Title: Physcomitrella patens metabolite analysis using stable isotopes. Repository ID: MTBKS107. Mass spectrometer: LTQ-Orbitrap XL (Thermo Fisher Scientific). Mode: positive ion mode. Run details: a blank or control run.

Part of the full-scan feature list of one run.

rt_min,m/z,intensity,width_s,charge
0.33,158.957,1.4e4,19,-
0.33,489.257,3.0e3,23,-
0.36,186.968,3.7e3,26,-
0.36,106.534,3.6e3,15,-
0.36,578.613,3.1e3,13,-
0.40,173.154,3.1e3,34,-
0.43,578.692,4.9e3,17,-
0.47,578.634,5.0e3,17,-
0.50,186.953,1.4e4,11,-
0.50,182.982,9.3e3,13,-
0.50,494.812,3.8e3,30,-
0.50,304.885,2.9e3,21,-
0.54,182.980,6.6e3,17,-
0.54,578.653,3.5e3,36,-
0.58,186.962,6.6e3,15,-
0.58,199.013,3.2e3,17,-
0.61,305.895,5.1e3,47,-
0.64,119.025,3.4e3,21,-
0.68,106.534,3.1e3,19,-
0.72,578.640,3.9e3,21,-
0.72,158.972,3.6e3,19,-
0.72,299.082,3.0e3,21,-
0.75,186.961,1.3e4,34,-
0.75,209.076,3.2e3,62,-
0.79,578.745,3.2e3,17,-
0.79,224.992,3.0e3,17,-
0.79,184.989,2.9e3,19,-
0.82,182.982,7.3e3,28,-
0.82,155.992,6.1e3,36,-
0.82,557.172,3.5e3,34,-
0.82,173.027,3.1e3,28,-
0.82,122.096,3.0e3,21,-
0.86,158.958,1.5e4,34,-
0.86,578.951,5.0e3,11,-
0.86,160.960,3.8e3,13,-
0.86,482.154,3.5e3,64,-
0.86,219.002,3.4e3,41,-
0.86,578.825,3.0e3,22,-
0.89,228.986,1.9e4,21,-
0.89,393.220,3.0e3,69,-
0.93,279.004,3.4e3,36,-
0.93,227.978,3.2e3,26,-
0.97,312.113,1.2e4,13,-
0.97,578.928,5.8e3,15,-
0.97,138.507,5.5e3,56,-
0.97,579.012,4.6e3,11,-
0.97,257.034,4.4e3,21,-
0.97,241.216,4.2e3,60,-
0.97,116.971,4.1e3,45,-
0.97,187.953,4.0e3,130,-
0.97,217.162,3.7e3,39,-
0.97,472.489,3.0e3,47,-
0.97,417.377,2.9e3,24,-
1.00,112.018,2.0e4,28,-
1.00,578.992,4.0e3,28,-
1.00,227.987,3.9e3,21,-
1.00,210.923,3.2e3,53,-
1.04,186.953,1.3e4,49,-
1.04,578.891,6.1e3,8,-
1.04,578.806,3.0e3,13,-
1.07,197.669,5.9e3,49,-
1.07,578.973,5.7e3,21,-
1.07,116.976,3.8e3,13,-
1.11,107.517,3.3e3,17,-
1.14,128.043,4.4e3,28,-
1.14,557.172,3.2e3,101,-
1.14,119.515,3.0e3,47,-
1.18,305.895,4.5e3,15,-
1.18,245.988,3.1e3,38,-
1.22,112.018,2.1e4,71,-
1.22,160.960,3.1e3,43,-
1.22,105.016,3.0e3,58,-
1.25,186.942,3.9e3,50,-
1.25,234.943,3.8e3,186,-
1.25,579.075,3.6e3,17,-
1.25,445.174,2.9e3,32,-
1.29,199.996,5.7e3,39,-
1.29,188.631,4.4e3,113,-
1.29,199.013,3.5e3,98,-
1.29,183.963,3.4e3,37,-
1.32,158.955,8.2e3,13,-
1.32,579.002,5.7e3,21,-
1.32,159.958,3.8e3,108,-
1.32,162.998,3.5e3,94,-
1.32,158.975,2.9e3,43,-
1.36,186.981,4.9e3,70,-
1.36,158.010,3.8e3,21,-
1.36,305.892,3.6e3,15,-
1.39,197.664,5.5e3,19,3
1.39,202.012,3.8e3,83,-
1.39,113.017,3.3e3,63,-
1.39,257.055,3.1e3,84,-
1.39,1122.645,3.0e3,17,-
1.43,158.968,5.7e3,26,-
1.43,186.945,3.9e3,90,-
1.43,227.977,3.3e3,30,-
1.43,350.915,3.0e3,81,-
1.46,145.924,3.7e3,63,-
1.46,227.989,3.3e3,11,-
1.50,158.956,8.9e3,13,-
1.54,130.522,3.2e3,13,-
1.57,578.772,4.8e3,7,-
1.57,186.945,4.2e3,19,-
1.61,158.971,4.0e3,93,-
1.61,117.935,3.8e3,103,-
1.65,112.018,2.1e4,9,-
1.65,243.978,3.4e3,108,-
1.68,578.597,4.1e3,37,-
1.72,232.973,3.1e3,20,-
1.75,578.472,4.7e3,11,-
1.83,347.874,3.4e3,33,-
1.83,299.082,3.4e3,150,-
1.86,158.958,1.6e4,18,-
1.86,158.000,9.9e3,9,-
1.86,199.984,7.1e3,22,-
1.86,227.987,4.4e3,42,-
1.86,578.547,3.1e3,26,-
1.90,112.018,1.7e4,22,-
1.90,227.978,4.6e3,15,-
1.94,578.383,4.6e3,22,-
1.97,186.961,1.0e4,24,-
1.97,158.957,1.0e4,18,-
1.97,197.660,5.8e3,57,-
1.97,539.146,3.7e3,108,-
1.97,578.446,3.5e3,20,-
1.97,246.170,3.1e3,223,-
1.97,211.133,3.1e3,107,-
1.97,161.469,3.0e3,78,-
1.97,109.522,2.9e3,62,-
2.01,228.986,2.0e4,63,-
2.01,262.988,3.9e3,73,-
2.05,186.952,1.6e4,58,-
2.05,158.000,8.0e3,38,-
2.05,536.207,4.2e3,51,-
2.05,227.977,3.3e3,39,-
2.08,186.969,3.0e3,22,-
2.12,182.991,4.4e3,26,-
2.16,186.942,3.3e3,31,-
2.16,578.553,2.9e3,16,-
2.20,578.721,4.4e3,13,-
2.20,578.656,4.3e3,35,-
2.23,112.018,1.6e4,29,-
2.23,182.989,5.9e3,35,-
2.23,232.985,4.0e3,44,-
2.23,578.521,3.5e3,27,-
2.27,158.964,1.8e4,33,-
2.27,158.009,4.4e3,78,-
2.27,578.499,3.7e3,22,-
2.27,578.575,3.1e3,20,-
2.38,186.963,8.2e3,29,-
2.38,158.966,5.9e3,24,-
2.38,182.976,3.0e3,29,-
2.45,112.018,1.5e4,16,-
2.45,741.195,3.6e3,39,-
2.45,208.069,2.9e3,13,-
2.49,234.959,1.2e4,211,-
2.49,1083.685,8.2e3,22,1
2.49,141.953,6.3e3,51,-
2.49,199.985,5.7e3,18,-
2.49,186.981,4.5e3,13,-
2.49,116.976,3.4e3,88,-
2.49,113.017,3.3e3,16,-
2.49,186.975,3.1e3,49,-
2.53,190.993,7.2e3,156,-
2.53,227.988,4.1e3,67,-
2.57,199.996,3.6e3,114,-
2.60,149.956,2.1e4,9,-
2.60,197.661,4.5e3,13,-
2.64,158.000,8.6e3,16,-
2.64,538.149,3.9e3,78,-
2.64,494.812,3.1e3,9,-
2.68,112.018,1.4e4,9,-
2.68,232.976,4.9e3,18,-
2.75,128.043,3.3e3,61,-
2.79,206.006,4.1e3,147,-
2.79,176.922,3.5e3,41,-
2.83,143.997,3.7e3,127,-
2.83,271.917,3.1e3,38,-
2.87,183.982,3.6e3,129,-
2.91,111.039,2.9e3,21,-
2.95,112.018,1.4e4,16,-
2.95,279.126,3.0e3,141,-
3.03,110.522,1.0e4,21,-
3.07,171.993,8.2e3,26,-
3.15,186.952,8.9e3,9,-
3.15,152.016,3.0e3,68,-
3.19,232.975,6.3e3,40,-
3.19,182.981,5.2e3,38,-
3.34,228.986,1.1e4,24,-
3.34,232.986,5.5e3,67,-
3.34,186.945,3.3e3,14,-
3.38,112.018,2.2e4,9,-
3.38,195.993,1.6e4,72,-
3.38,306.892,3.7e3,24,-
3.38,481.156,3.2e3,292,-
3.38,183.982,3.1e3,55,-
3.38,232.154,2.9e3,203,-
3.42,186.953,1.2e4,12,-
3.42,182.982,5.9e3,26,-
3.42,284.942,4.1e3,125,-
3.42,227.978,2.9e3,59,-
3.46,301.888,3.2e3,19,-
3.58,186.959,1.8e4,26,-
3.58,158.005,1.0e4,19,-
3.58,169.122,3.9e3,196,-
3.58,578.648,3.1e3,14,-
3.58,146.063,2.9e3,140,-
3.62,190.994,5.0e3,24,-
3.62,113.060,3.1e3,77,-
3.66,232.975,8.1e3,26,-
3.66,157.999,5.9e3,19,-
3.74,210.170,3.7e3,72,-
3.74,201.149,3.5e3,220,-
3.78,328.321,5.8e3,186,-
3.78,304.248,4.2e3,134,-
3.90,536.220,4.0e3,51,-
3.98,246.996,3.6e3,72,-
3.98,444.405,3.3e3,219,-
4.02,110.522,5.8e3,14,-
4.10,419.316,3.2e3,190,-
4.14,195.993,1.6e4,14,-
4.14,205.107,2.9e3,41,-
4.18,217.957,1.1e4,98,-
4.18,232.985,8.5e3,10,-
4.18,232.975,8.5e3,22,-
4.18,158.005,4.7e3,10,-
4.18,182.988,4.7e3,17,-
4.18,111.522,4.7e3,12,-
4.18,350.915,3.1e3,164,-
4.22,149.956,1.3e4,12,-
4.22,186.963,5.4e3,29,-
4.22,234.984,4.9e3,82,-
4.22,306.892,4.3e3,12,-
4.22,176.930,4.1e3,12,-
4.26,158.955,3.2e3,17,-
4.30,324.217,5.1e3,188,-
4.38,254.009,7.3e3,131,-
4.38,209.006,5.2e3,68,-
4.46,112.018,2.9e4,14,-
4.46,149.956,2.7e4,7,-
4.46,135.945,2.4e4,29,-
4.46,186.981,2.1e4,9,-
4.46,274.007,1.0e4,173,-
4.46,258.886,8.7e3,9,-
4.46,282.963,8.1e3,72,-
4.46,100.510,7.1e3,14,-
4.46,186.964,6.7e3,33,-
4.46,232.991,6.3e3,84,-
4.46,321.894,5.6e3,21,-
4.46,143.959,4.3e3,16,-
4.46,232.994,3.8e3,43,-
4.46,232.966,3.1e3,178,-
4.46,233.175,3.1e3,148,-
4.46,232.999,3.1e3,43,-
4.46,232.965,3.0e3,51,-
4.46,186.942,3.0e3,29,-
4.50,186.959,1.1e4,36,-
4.50,111.522,4.7e3,19,-
4.50,205.030,4.1e3,196,-
4.54,235.076,4.0e3,70,-
4.58,122.532,1.1e4,9,-
4.58,578.532,5.2e3,31,-
4.58,176.923,4.1e3,43,-
4.58,213.018,3.7e3,14,-
4.62,128.019,2.5e4,12,-
4.62,156.014,2.1e4,9,-
4.62,171.992,1.9e4,12,-
4.62,169.046,1.8e4,9,-
4.62,181.988,1.6e4,14,-
4.62,272.942,1.4e4,12,-
4.62,140.962,1.2e4,16,-
4.62,143.997,8.0e3,12,-
4.62,197.040,7.2e3,14,-
4.62,102.536,6.7e3,21,-
4.62,185.023,6.5e3,12,-
4.62,271.917,5.8e3,14,-
4.62,190.979,5.1e3,9,-
4.62,123.040,4.4e3,9,-
4.62,170.552,4.0e3,24,-
4.62,578.658,3.9e3,22,-
4.62,149.953,3.6e3,12,-
4.66,354.319,1.0e4,309,-
4.66,186.981,9.7e3,24,-
4.66,126.998,3.6e3,51,-
4.66,272.020,3.5e3,140,-
4.66,321.911,3.2e3,9,-
4.66,116.976,2.9e3,41,-
4.70,138.507,8.8e3,106,-
4.74,176.032,2.8e4,187,-
4.74,190.995,8.1e3,87,-
4.74,163.000,3.4e3,73,-
4.78,355.322,3.2e3,27,-
4.82,176.930,4.2e3,19,-
4.82,274.159,3.2e3,70,-
4.86,112.018,1.0e4,29,-
4.86,106.992,4.1e3,89,-
4.86,236.184,3.5e3,17,-
4.90,152.997,3.8e3,101,-
4.94,110.522,6.0e3,19,-
4.94,182.989,5.9e3,60,-
4.94,182.981,4.6e3,73,-
4.94,158.008,4.1e3,53,-
4.94,141.963,3.9e3,29,-
4.98,181.988,4.1e3,30,-
4.98,200.991,3.9e3,30,-
5.02,232.987,7.3e3,17,-
5.02,171.993,2.9e3,47,-
5.06,195.993,1.4e4,61,-
5.06,141.091,4.7e3,48,-
5.06,141.955,4.5e3,53,-
5.10,232.976,1.6e4,12,-
5.10,186.981,6.5e3,27,-
5.15,201.993,1.7e4,15,-
5.19,413.266,1.3e4,12,-
5.19,259.941,7.2e3,10,-
5.19,185.116,5.8e3,44,-
5.19,193.131,3.9e3,13,-
5.23,106.951,2.4e4,10,-
5.23,575.105,2.1e4,13,1
5.23,201.089,1.9e4,10,-
5.23,409.272,1.7e4,13,1
5.23,209.105,1.5e4,10,-
5.23,317.115,1.3e4,13,-
5.23,321.219,1.3e4,13,1
5.23,275.915,1.2e4,10,-
5.23,501.087,1.1e4,13,-
5.23,189.052,9.1e3,13,-
5.23,287.162,8.2e3,10,-
5.23,1121.641,7.6e3,25,-
5.23,156.077,7.0e3,10,-
5.23,427.068,6.1e3,10,-
5.23,649.124,5.2e3,10,-
5.23,233.079,4.2e3,13,-
5.23,465.334,2.9e3,10,-
5.27,321.939,6.6e3,10,-
5.27,293.188,3.6e3,10,-
5.27,145.953,3.4e3,140,-
5.35,226.159,2.9e3,227,-
5.40,304.150,2.3e4,12,-
5.40,228.159,9.8e3,31,-
5.40,141.091,7.0e3,26,-
5.40,136.076,5.9e3,32,-
5.40,132.102,5.5e3,15,-
5.40,110.522,4.8e3,26,-
5.40,150.091,4.7e3,32,-
5.40,222.037,4.4e3,58,-
5.40,153.055,3.8e3,49,-
5.40,102.128,3.7e3,105,-
5.40,169.049,3.3e3,26,-
5.40,183.138,3.3e3,63,-
5.40,173.081,3.2e3,48,-
5.40,174.112,3.1e3,29,-
5.40,215.127,2.9e3,34,-
5.44,436.342,2.8e4,22,-
5.44,155.070,4.4e3,53,-
5.44,139.075,4.2e3,29,-
5.44,127.075,4.1e3,41,-
5.44,205.026,3.4e3,167,-
5.44,630.191,3.3e3,95,-
5.44,153.091,2.9e3,93,-
5.44,167.070,2.9e3,36,-
5.52,112.018,2.3e4,22,-
5.52,149.956,1.5e4,10,-
5.52,176.930,6.6e3,27,-
5.52,281.001,4.4e3,29,-
5.52,215.164,3.3e3,78,-
5.52,232.996,3.2e3,32,-
5.52,129.055,3.1e3,49,-
5.56,195.993,1.5e4,41,-
5.56,335.074,7.0e3,10,-
5.56,234.984,7.0e3,39,-
5.56,309.011,5.7e3,29,-
5.56,262.988,5.5e3,29,-
5.56,578.655,4.1e3,17,-
5.56,189.958,3.9e3,27,-
5.56,189.962,3.3e3,73,-
5.56,337.884,3.2e3,95,-
5.56,189.076,3.1e3,41,-
5.56,199.096,3.0e3,34,-
5.56,117.055,3.0e3,109,-
5.56,231.988,2.9e3,52,-
5.60,275.053,1.7e4,9,-
5.60,232.987,7.7e3,21,-
5.60,186.952,6.3e3,12,-
5.60,181.988,5.3e3,38,-
5.60,232.990,5.2e3,21,-
5.60,243.026,5.1e3,12,-
5.60,183.065,3.7e3,83,-
5.60,143.034,3.1e3,26,-
5.64,252.144,2.9e4,9,-
5.64,360.150,1.6e4,12,-
5.64,343.124,1.3e4,9,-
5.64,297.058,8.1e3,9,-
5.64,247.081,5.6e3,36,-
5.64,109.028,3.8e3,38,-
5.64,117.935,3.7e3,111,-
5.64,130.086,3.5e3,34,-
5.64,419.316,3.1e3,36,-
5.64,232.962,3.0e3,24,-
5.68,372.017,1.5e4,9,-
